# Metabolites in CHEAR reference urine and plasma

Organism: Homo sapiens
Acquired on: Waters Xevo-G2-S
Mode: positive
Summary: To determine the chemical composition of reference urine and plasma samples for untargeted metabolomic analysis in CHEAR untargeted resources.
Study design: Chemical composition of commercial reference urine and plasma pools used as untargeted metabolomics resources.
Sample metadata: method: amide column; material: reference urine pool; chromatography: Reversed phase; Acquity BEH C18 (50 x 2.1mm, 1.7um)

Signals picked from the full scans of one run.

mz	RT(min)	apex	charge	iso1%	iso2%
419.217	1.28	1.0e3	-	-	-
318.163	1.28	6.8e2	-	-	-
136.077	1.28	5.6e2	-	-	-
757.085	1.28	5.1e2	-	-	-
567.317	1.28	4.9e2	-	-	-
400.254	1.28	3.7e2	-	-	-
658.518	1.28	3.6e2	-	-	-
414.269	1.29	1.6e3	-	-	-
326.187	1.29	1.3e3	-	-	-
165.072	1.29	1.0e3	-	-	-
590.396	1.29	8.4e2	-	-	-
755.080	1.29	8.2e2	-	-	-
811.142	1.29	7.1e2	-	-	-
546.372	1.29	7.1e2	-	-	-
166.123	1.29	6.6e2	-	-	-
417.216	1.29	5.5e2	-	-	-
541.275	1.29	4.9e2	-	-	-
445.331	1.31	1.2e3	-	-	-
247.100	1.31	1.2e3	-	-	-
434.275	1.31	1.1e3	-	-	-
349.195	1.31	8.2e2	-	-	-
401.306	1.31	7.5e2	-	-	-
164.050	1.31	7.2e2	-	-	-
313.213	1.31	6.9e2	-	-	-
535.331	1.31	6.1e2	-	-	-
188.107	1.31	5.6e2	-	-	-
602.469	1.31	5.5e2	-	-	-
824.240	1.31	4.7e2	-	-	-
547.325	1.31	4.3e2	-	-	-
713.052	1.33	1.4e3	-	-	-
326.200	1.33	1.2e3	-	-	-
303.246	1.33	8.7e2	-	-	-
498.371	1.33	7.3e2	-	-	-
134.097	1.33	6.8e2	-	-	-
592.359	1.33	5.6e2	-	-	-
302.192	1.33	5.1e2	-	-	-
533.386	1.33	4.7e2	-	-	-
474.097	1.33	4.0e2	-	-	-
124.078	1.33	3.1e2	-	-	-
771.146	1.34	1.5e3	-	-	-
372.244	1.34	1.4e3	-	-	-
488.373	1.34	1.4e3	-	-	-
490.314	1.34	1.4e3	-	-	-
247.105	1.34	1.4e3	-	-	-
712.082	1.34	1.3e3	-	-	-
345.250	1.34	1.2e3	-	-	-
770.139	1.34	9.2e2	-	-	-
524.354	1.34	9.2e2	-	-	-
336.199	1.34	9.1e2	-	-	-
102.131	1.34	8.2e2	-	-	-
678.513	1.34	8.1e2	-	-	-
504.325	1.34	8.0e2	-	-	-
239.151	1.34	8.0e2	-	-	-
391.260	1.34	6.9e2	-	-	-
178.127	1.34	6.6e2	-	-	-
472.105	1.34	6.3e2	-	-	-
350.230	1.34	6.2e2	-	-	-
446.319	1.34	5.9e2	-	-	-
590.374	1.34	5.5e2	-	-	-
414.296	1.34	4.7e2	-	-	-
569.315	1.34	4.5e2	-	-	-
178.067	1.34	4.4e2	-	-	-
244.150	1.36	1.2e3	-	-	-
400.317	1.36	1.1e3	-	-	-
566.357	1.36	5.2e2	-	-	-
612.502	1.36	5.1e2	-	-	-
556.289	1.36	4.4e2	-	-	-
827.218	1.36	4.4e2	-	-	-
434.287	1.38	1.4e3	-	-	-
453.223	1.38	1.3e3	-	-	-
342.263	1.38	9.1e2	-	-	-
620.440	1.38	7.8e2	-	-	-
460.315	1.38	7.6e2	-	-	-
489.326	1.38	7.1e2	-	-	-
715.125	1.38	6.9e2	-	-	-
150.127	1.38	5.3e2	-	-	-
696.477	1.38	4.9e2	-	-	-
444.289	1.39	1.5e3	-	-	-
390.260	1.39	1.2e3	-	-	-
491.284	1.39	1.1e3	-	-	-
766.548	1.39	9.2e2	-	-	-
418.061	1.39	6.2e2	-	-	-
434.304	1.39	6.1e2	-	-	-
120.078	1.39	5.6e2	-	-	-
854.592	1.39	4.2e2	-	-	-
434.281	1.41	1.6e3	-	-	-
416.254	1.41	1.4e3	-	-	-
390.252	1.41	1.4e3	-	-	-
328.205	1.41	1.3e3	-	-	-
769.206	1.41	8.9e2	-	-	-
535.307	1.41	8.1e2	-	-	-
393.193	1.41	7.4e2	-	-	-
722.485	1.41	7.3e2	-	-	-
356.272	1.41	6.8e2	-	-	-
339.192	1.41	5.6e2	-	-	-
147.095	1.41	5.1e2	-	-	-
827.230	1.41	5.0e2	-	-	-
826.201	1.41	4.9e2	-	-	-
453.205	1.43	1.4e3	-	-	-
608.421	1.43	1.4e3	-	-	-
